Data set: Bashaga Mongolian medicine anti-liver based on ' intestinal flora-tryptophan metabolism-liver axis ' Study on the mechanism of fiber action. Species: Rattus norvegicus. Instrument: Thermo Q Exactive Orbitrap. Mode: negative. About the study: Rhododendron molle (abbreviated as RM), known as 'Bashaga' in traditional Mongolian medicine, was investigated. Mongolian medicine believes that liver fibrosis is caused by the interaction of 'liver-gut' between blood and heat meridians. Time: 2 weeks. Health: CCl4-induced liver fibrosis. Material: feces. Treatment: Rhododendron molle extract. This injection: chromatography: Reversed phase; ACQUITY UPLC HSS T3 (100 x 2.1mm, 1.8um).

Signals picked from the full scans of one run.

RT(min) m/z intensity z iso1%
4.17 144.0444 1.6e5 - -
4.17 295.1549 1.6e5 - -
4.17 269.1760 1.2e5 - -
4.17 609.3284 1.2e5 - -
4.17 433.2217 1.2e5 - -
4.17 490.2895 1.1e5 - -
4.20 565.2475 4.1e5 1 34
4.20 178.9769 2.3e5 - -
4.20 476.3106 1.4e5 - -
4.20 359.1503 1.4e5 - -
4.20 538.3051 1.3e5 - -
4.24 399.1846 3.0e5 - -
4.24 393.2284 2.7e5 - -
4.24 213.1126 2.4e5 - -
4.24 539.3590 2.2e5 - -
4.24 239.0922 2.2e5 - -
4.24 347.1866 2.1e5 - -
4.24 303.1713 1.5e5 - -
4.24 355.2127 1.4e5 - -
4.24 399.1481 1.3e5 - -
4.24 403.1427 7.8e4 - -
4.27 611.3445 5.9e5 1 29
4.27 496.2735 5.5e5 1 34
4.27 373.2595 4.7e5 - -
4.27 433.2591 4.0e5 - -
4.27 449.2544 3.9e5 - -
4.27 525.3433 3.5e5 1 40
4.27 508.2525 3.0e5 1 51
4.27 471.2417 2.4e5 - -
4.27 494.3206 2.3e5 - -
4.27 466.2660 2.3e5 - -
4.27 499.2373 1.5e5 - -
4.27 421.2252 1.4e5 - -
4.27 567.1873 1.3e5 - -
4.27 416.1822 9.3e4 - -
4.27 235.9258 8.7e4 - -
4.31 477.2860 4.2e5 1 35
4.31 435.2749 3.1e5 - -
4.31 401.2331 2.5e5 - -
4.31 467.2320 2.1e5 - -
4.31 481.2806 2.0e5 - -
4.31 583.2581 1.7e5 - -
4.31 385.0929 1.7e5 - -
4.31 537.2539 1.7e5 - -
4.31 507.2732 1.6e5 - -
4.31 206.9721 1.1e5 - -
4.31 449.2000 1.0e5 - -
4.35 164.8351 3.2e5 - -
4.35 347.1514 2.8e5 - -
4.35 637.3237 1.5e5 - -
4.35 425.2546 1.2e5 - -
4.35 429.2312 9.8e4 - -
4.35 521.3306 8.8e4 - -
4.35 222.8294 8.4e4 - -
4.38 429.1947 5.0e5 - -
4.38 425.3024 4.7e5 - -
4.38 501.2847 4.3e5 1 25
4.38 199.8043 3.6e5 - -
4.38 449.2905 3.5e5 - -
4.38 361.2860 3.3e5 - -
4.38 749.2806 2.9e5 - -
4.38 399.2381 1.7e5 - -
4.38 464.2182 1.6e5 - -
4.38 469.2636 1.1e5 - -
4.42 279.1600 5.7e5 - -
4.42 517.0985 5.0e5 - -
4.42 316.1167 4.1e5 2 39
4.42 537.1764 3.7e5 - -
4.42 193.0896 2.5e5 - -
4.42 521.2351 2.1e5 - -
4.42 233.1543 1.8e5 - -
4.42 569.3694 1.7e5 - -
4.42 550.1877 1.7e5 - -
4.42 311.1864 1.6e5 - -
4.42 571.3289 1.2e5 - -
4.45 407.2577 3.2e5 - -
4.45 395.2439 2.8e5 - -
4.45 525.2130 2.1e5 - -
4.45 471.2763 2.1e5 - -
4.45 171.8333 1.4e5 - -
4.45 225.1128 1.4e5 - -
4.45 101.8199 1.4e5 - -
4.49 168.8861 4.4e5 - -
4.49 201.8472 2.4e5 - -
4.49 751.2310 1.8e5 - -
4.49 176.8252 1.8e5 - -
4.49 455.2655 1.2e5 - -
4.49 158.9775 1.2e5 - -
4.49 588.3370 1.2e5 - -
4.49 552.3623 1.1e5 - -
4.49 201.8014 9.8e4 - -
4.53 122.8929 5.5e5 - -
4.53 347.1861 3.1e5 - -
4.53 241.8986 3.0e5 - -
4.53 145.8610 2.2e5 - -
4.53 525.2522 1.8e5 - -
4.53 204.9563 1.7e5 - -
4.53 447.2755 1.5e5 - -
4.53 349.1679 1.2e5 - -
4.56 448.3066 5.3e5 - -
